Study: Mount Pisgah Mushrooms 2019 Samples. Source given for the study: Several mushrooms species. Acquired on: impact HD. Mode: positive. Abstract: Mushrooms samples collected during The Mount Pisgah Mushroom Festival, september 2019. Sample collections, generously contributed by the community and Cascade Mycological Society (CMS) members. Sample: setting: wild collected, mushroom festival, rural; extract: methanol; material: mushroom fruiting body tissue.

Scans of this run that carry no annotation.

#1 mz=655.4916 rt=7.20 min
# m/z	Relative
76.044	1
95.056	1
279.215	1
281.284	1
282.268	2
283.269	1
299.294	2
301.201	1
310.298	3
311.299	1
319.213	4
320.218	1
335.244	1
337.265	2
338.270	1
341.194	3
373.237	3
375.242	2
376.245	1
565.558	1
566.569	1
599.460	1
621.444	5
622.443	1
652.454	1
653.421	1
653.478	6
655.491	100

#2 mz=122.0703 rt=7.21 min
# m/z	Relative
77.007	51
78.001	4
79.023	43
80.020	5
95.020	16
96.013	6
103.025	71
104.030	9
105.016	48
105.041	100
106.044	7

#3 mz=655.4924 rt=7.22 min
# m/z	Relative
119.058	1
282.263	1
299.292	1
301.202	1
310.296	1
319.213	4
320.214	1
337.264	2
339.178	1
375.241	2
565.570	1
653.474	4
655.492	100

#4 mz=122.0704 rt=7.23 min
# m/z	Relative
77.007	31
78.005	7
79.023	32
81.013	4
95.020	14
102.018	3
103.026	65
104.029	6
105.017	24
105.041	100
106.043	4

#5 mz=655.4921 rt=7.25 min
# m/z	Relative
105.042	2
119.059	1
122.071	1
281.283	2
282.264	6
283.269	2
299.292	3
301.206	2
303.219	3
309.316	1
310.298	5
311.302	1
317.196	2
319.213	7
320.212	1
327.327	2
335.244	1
337.263	5
339.179	3
373.230	1
375.242	6
376.248	1
565.567	2
566.558	1
619.428	3
620.441	2
653.475	29
655.491	100

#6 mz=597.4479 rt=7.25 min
# m/z	Relative
105.042	2
122.070	1
317.196	2
318.198	1
365.094	1
595.385	2
597.448	100

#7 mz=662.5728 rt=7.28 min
# m/z	Relative
71.053	4
86.065	2
88.082	100
89.086	7
90.025	6
95.055	3
105.041	2
109.072	2
113.070	3
121.074	4
123.091	2
147.094	5
151.088	3
165.104	4
183.115	3
245.205	3
249.206	2
263.221	6
277.202	24
278.202	3
295.212	16
365.104	2
539.449	4
557.457	6
558.454	4
659.473	4
659.521	2
660.501	3

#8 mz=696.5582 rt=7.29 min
# m/z	Relative
72.048	4
88.081	5
103.026	3
105.042	91
106.045	9
107.052	1
118.060	12
119.062	3
120.039	5
122.070	100
123.029	5
123.073	9
124.013	13
125.053	1
277.201	2
278.204	1
295.213	2
321.228	2
322.234	1
343.214	16
344.217	3
377.258	17
378.262	4
539.450	1
557.456	1
597.493	1
599.494	2
694.562	1

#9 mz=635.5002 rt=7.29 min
# m/z	Relative
81.040	8
95.056	10
109.074	7
111.052	6
113.068	8
121.075	14
123.091	9
135.093	8
147.093	30
149.108	12
161.110	7
163.125	6
165.105	38
175.127	6
211.115	6
229.126	8
245.210	9
259.190	11
263.222	27
277.202	100
278.206	21
295.214	76
296.218	19
521.429	7
539.444	14
540.446	7
557.454	23
558.460	9

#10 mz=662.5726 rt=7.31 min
# m/z	Relative
71.053	7
86.066	2
88.082	100
89.085	9
90.025	8
95.056	2
107.058	1
113.069	2
121.076	1
123.089	3
133.076	1
147.091	3
149.107	1
163.090	1
165.105	6
175.091	1
183.114	2
211.115	1
263.222	3
277.203	11
278.207	2
295.214	15
296.215	2
539.442	2
557.454	4
558.463	2
659.444	1
659.492	2

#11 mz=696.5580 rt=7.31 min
# m/z	Relative
72.050	2
88.082	13
103.024	3
105.041	100
106.045	11
118.060	10
119.063	2
120.039	5
122.070	97
123.029	6
123.073	12
124.013	12
125.016	2
151.089	2
165.108	1
169.103	2
263.222	2
277.202	4
278.205	1
295.213	4
296.218	2
321.233	2
322.231	1
343.215	10
344.219	2
377.258	14
378.263	2
694.559	2

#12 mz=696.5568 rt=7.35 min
# m/z	Relative
80.915	6
88.082	57
89.087	8
105.042	100
106.047	15
118.061	27
120.039	12
122.071	97
123.073	15
124.013	13
151.089	7
277.204	17
282.263	16
283.266	7
293.199	7
295.211	13
310.291	11
321.228	14
328.327	7
341.199	9
343.214	8
565.563	13
575.504	10
597.480	15
599.493	9
622.032	17
693.536	6
694.562	9

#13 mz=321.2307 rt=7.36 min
# m/z	Relative
81.039	3
93.041	3
95.055	2
105.041	4
109.037	8
121.075	2
123.054	30
123.090	1
124.057	1
131.061	1
135.055	7
135.095	2
137.070	4
139.089	1
176.099	1
177.106	2
179.122	100
180.125	10
187.131	2
193.139	2
235.117	1
261.216	1
265.165	16
279.183	2
295.214	2
303.216	3
319.208	1
321.231	20

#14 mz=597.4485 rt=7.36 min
# m/z	Relative
86.064	1
88.081	1
95.057	2
104.081	2
105.043	4
122.069	12
136.023	1
147.090	2
179.122	1
184.958	2
269.114	2
277.199	1
278.203	2
282.265	3
310.302	2
317.198	13
318.198	3
318.229	5
319.237	1
321.231	3
339.180	1
365.091	5
365.135	2
594.469	2
595.309	1
595.383	8
595.501	2
597.450	100

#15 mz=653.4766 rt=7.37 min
# m/z	Relative
88.082	2
105.042	2
281.281	12
282.265	30
283.267	6
299.292	15
300.298	4
309.314	13
310.299	25
311.306	5
317.198	17
318.205	2
319.214	5
327.326	15
328.330	5
333.231	5
335.252	2
337.159	2
337.260	2
339.180	4
343.215	3
357.234	3
373.225	3
565.567	15
566.570	5
619.430	4
650.477	2
653.476	100

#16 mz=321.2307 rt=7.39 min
# m/z	Relative
95.056	6
105.039	5
107.057	5
109.037	15
119.061	7
123.053	50
135.055	6
137.072	4
139.088	4
145.079	5
179.122	100
180.127	10
265.164	17
266.169	5
279.181	5
303.221	7
319.152	7
321.231	24

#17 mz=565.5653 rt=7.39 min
# m/z	Relative
88.082	3
95.057	2
105.042	8
122.071	4
132.076	2
181.064	1
184.965	1
200.958	1
251.107	2
269.133	2
280.951	1
281.281	20
282.265	86
283.267	20
299.293	24
300.296	4
309.314	21
310.299	100
311.301	24
312.302	2
327.326	22
328.330	9
339.176	1
365.175	1
562.387	1
563.377	4
565.564	10

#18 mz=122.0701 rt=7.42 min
# m/z	Relative
77.007	63
78.004	5
79.022	39
80.020	10
95.019	18
102.018	4
103.025	89
104.033	9
105.017	41
105.042	100
106.020	4
106.046	20

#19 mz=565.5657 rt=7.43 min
# m/z	Relative
88.081	4
97.037	3
97.073	2
105.044	8
107.058	3
122.072	6
160.969	2
184.959	2
223.082	2
281.279	12
282.266	100
283.268	19
284.148	2
284.270	4
299.292	18
300.295	4
309.310	9
310.298	77
311.302	22
312.307	3
317.198	2
327.325	21
328.333	2
421.317	2
562.383	2
563.337	2
563.385	4
565.570	5

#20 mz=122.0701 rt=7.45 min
# m/z	Relative
77.007	55
78.003	7
79.023	46
80.019	8
95.020	26
96.027	4
102.019	7
103.026	70
104.030	9
105.016	40
105.042	100
106.044	10

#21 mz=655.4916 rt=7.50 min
# m/z	Relative
88.081	2
105.043	1
119.059	1
184.959	2
281.280	2
282.266	4
293.200	2
299.292	4
310.299	5
319.213	6
320.214	2
325.200	2
327.324	1
333.225	2
335.246	2
337.163	4
337.260	2
339.277	1
341.196	14
342.201	2
373.228	8
374.233	3
375.238	3
565.561	3
566.564	2
623.456	2
653.473	2
655.492	100

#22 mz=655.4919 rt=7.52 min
# m/z	Relative
105.042	2
122.070	1
281.282	1
282.265	3
283.273	1
293.202	1
299.295	2
309.313	1
310.296	2
311.298	1
319.212	5
325.197	1
327.324	1
335.247	1
337.165	3
337.266	1
339.275	1
341.197	5
342.200	2
373.225	4
374.230	1
375.237	1
565.562	2
621.436	1
653.362	1
653.416	1
653.484	1
655.492	100

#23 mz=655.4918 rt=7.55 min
# m/z	Relative
105.040	1
281.278	1
282.267	1
283.270	1
299.293	1
310.299	1
311.305	1
319.213	5
320.214	1
337.262	1
341.199	1
375.242	2
655.491	100

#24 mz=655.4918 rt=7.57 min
# m/z	Relative
105.043	1
122.071	1
282.265	2
299.293	1
310.296	1
317.198	1
319.213	11
320.216	3
321.220	1
337.263	3
338.268	1
359.244	1
365.099	1
375.241	4
376.243	2
565.560	1
621.450	1
655.491	100

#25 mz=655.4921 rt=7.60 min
# m/z	Relative
106.041	1
109.075	1
122.068	1
281.285	1
282.262	3
283.269	1
299.290	2
309.314	1
310.297	1
317.197	2
319.213	17
320.217	4
321.227	1
327.331	1
337.263	6
338.265	1
339.177	2
359.246	1
365.097	1
375.242	9
376.246	3
565.558	1
566.572	1
595.426	2
621.448	2
622.456	1
653.397	1
655.492	100

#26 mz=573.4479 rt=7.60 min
# m/z	Relative
88.086	1
111.053	1
122.070	2
123.013	1
137.030	1
158.941	2
165.104	1
181.060	1
221.006	2
277.200	2
284.807	1
309.155	1
315.176	1
317.196	4
318.201	3
321.232	2
330.233	2
341.196	2
365.096	1
570.456	2
571.363	1
571.473	2
573.447	100

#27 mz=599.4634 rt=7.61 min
# m/z	Relative
88.082	2
105.042	2
122.069	3
123.069	1
132.077	1
176.042	1
182.060	1
201.130	1
209.058	1
282.272	2
317.198	1
339.181	1
340.183	1
341.193	1
365.104	1
371.147	1
433.257	1
434.254	1
523.280	1
596.325	1
596.380	1
596.440	3
596.597	1
597.452	1
597.507	1
599.464	100

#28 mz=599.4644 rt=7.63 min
# m/z	Relative
105.042	4
122.071	2
137.070	2
169.102	2
175.127	1
176.045	1
200.956	1
204.041	1
282.275	2
295.180	2
295.210	2
313.164	2
317.195	4
339.180	1
343.208	1
349.226	1
365.103	4
433.261	3
584.431	1
596.384	3
596.428	4
596.502	1
597.281	1
597.359	1
597.403	3
597.444	2
597.488	1
599.464	100

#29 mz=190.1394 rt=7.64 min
# m/z	Relative
79.023	5
103.025	22
105.016	11
105.042	100
106.046	11
133.049	7
144.061	6
144.078	13
147.069	7
148.062	8
151.084	5

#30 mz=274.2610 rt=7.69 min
# m/z	Relative
91.025	6
117.041	6
203.064	5
218.092	7
233.114	7
254.231	9
256.245	13
259.096	5
274.259	100
